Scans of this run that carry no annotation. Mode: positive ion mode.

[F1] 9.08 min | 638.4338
	'117.096': 100
	'635.080': 95
	'87.052': 84
	'175.139': 82
	'447.296': 75
	'635.420': 74
	'635.148': 69
	'505.341': 56
	'389.253': 53
	'617.406': 48
	'115.081': 46
	'563.383': 40
	'331.212': 40
	'636.147': 39

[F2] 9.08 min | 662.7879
	'659.440': 100
	'117.097': 79
	'660.106': 71
	'659.770': 68
	'133.093': 58
	'157.128': 55
	'115.083': 47
	'233.179': 46
	'623.396': 42
	'659.697': 38
	'660.195': 36
	'175.137': 35
	'447.290': 31
	'637.412': 30

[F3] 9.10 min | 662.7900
	'117.098': 100
	'659.777': 64
	'175.137': 64
	'660.102': 55
	'133.092': 55
	'447.296': 49
	'389.250': 47
	'660.439': 43
	'177.117': 43
	'505.338': 41
	'115.082': 40
	'87.051': 36
	'659.435': 33
	'477.305': 29

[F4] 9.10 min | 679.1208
	'679.117': 100
	'447.294': 12
	'677.414': 11
	'117.099': 11
	'175.138': 11
	'563.376': 10
	'621.418': 9
	'133.092': 8
	'389.254': 8
	'491.316': 7
	'144.085': 7
	'233.179': 6
	'676.424': 6
	'676.766': 6

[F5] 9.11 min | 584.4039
	'582.367': 100
	'582.871': 90
	'117.097': 81
	'505.340': 75
	'447.299': 63
	'448.300': 56
	'389.252': 55
	'175.139': 50
	'581.392': 49
	'319.176': 47
	'563.383': 43
	'313.202': 37
	'581.053': 34
	'409.270': 33

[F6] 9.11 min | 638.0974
	'635.090': 100
	'634.753': 68
	'635.421': 45
	'87.051': 44
	'117.097': 31
	'635.758': 22
	'175.139': 20
	'563.379': 17
	'505.336': 17
	'447.293': 16
	'115.082': 13
	'389.250': 13
	'554.371': 10
	'133.093': 10

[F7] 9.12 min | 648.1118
	'117.096': 100
	'645.093': 100
	'644.760': 78
	'447.291': 58
	'133.093': 58
	'115.081': 53
	'645.428': 48
	'175.138': 45
	'89.066': 37
	'563.377': 37
	'99.088': 37
	'389.249': 35
	'449.277': 32
	'363.202': 28

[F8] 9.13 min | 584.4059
	'582.369': 100
	'389.257': 93
	'447.294': 79
	'581.381': 73
	'175.138': 68
	'582.875': 66
	'581.046': 64
	'563.377': 57
	'505.334': 56
	'581.717': 56
	'117.097': 51
	'299.140': 49
	'133.092': 45
	'435.266': 43

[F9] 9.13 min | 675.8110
	'673.437': 100
	'673.771': 78
	'674.107': 68
	'447.294': 48
	'175.138': 42
	'117.097': 38
	'389.254': 31
	'563.380': 28
	'505.341': 27
	'133.092': 24
	'673.953': 21
	'621.423': 20
	'157.128': 19
	'649.758': 19

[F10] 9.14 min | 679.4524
	'679.452': 100
	'447.294': 21
	'117.097': 19
	'505.336': 16
	'563.377': 16
	'677.420': 13
	'175.137': 13
	'389.253': 12
	'621.420': 10
	'331.214': 9
	'99.087': 9
	'677.088': 9
	'597.351': 9
	'481.266': 9

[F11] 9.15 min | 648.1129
	'117.098': 100
	'175.139': 88
	'447.294': 74
	'389.255': 67
	'644.761': 66
	'621.420': 62
	'505.333': 59
	'563.383': 54
	'133.092': 52
	'645.086': 51
	'115.082': 47
	'645.424': 38
	'625.379': 34
	'89.067': 34

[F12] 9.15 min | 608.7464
	'447.295': 100
	'117.097': 92
	'505.342': 72
	'605.396': 68
	'605.738': 62
	'391.197': 61
	'175.140': 60
	'87.051': 57
	'563.372': 47
	'389.250': 40
	'565.318': 38
	'115.081': 32
	'381.226': 32
	'449.246': 32

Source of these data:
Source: Mus musculus
MS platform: impact
Study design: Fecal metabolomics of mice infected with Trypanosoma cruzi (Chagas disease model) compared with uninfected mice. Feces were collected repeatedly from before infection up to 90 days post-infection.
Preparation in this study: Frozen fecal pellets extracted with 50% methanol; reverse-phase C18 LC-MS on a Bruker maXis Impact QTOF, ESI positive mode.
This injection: latitude and longitude as deposited: 32.84 N, 117.26 W; time: day 3 post-infection; health: Chagas disease (infected); method: LC-MS C18 positive ESI, maXis Impact; infection phase: post; extract: 50% methanol; treatment: Trypanosoma cruzi infection (CL+Luc); material: feces
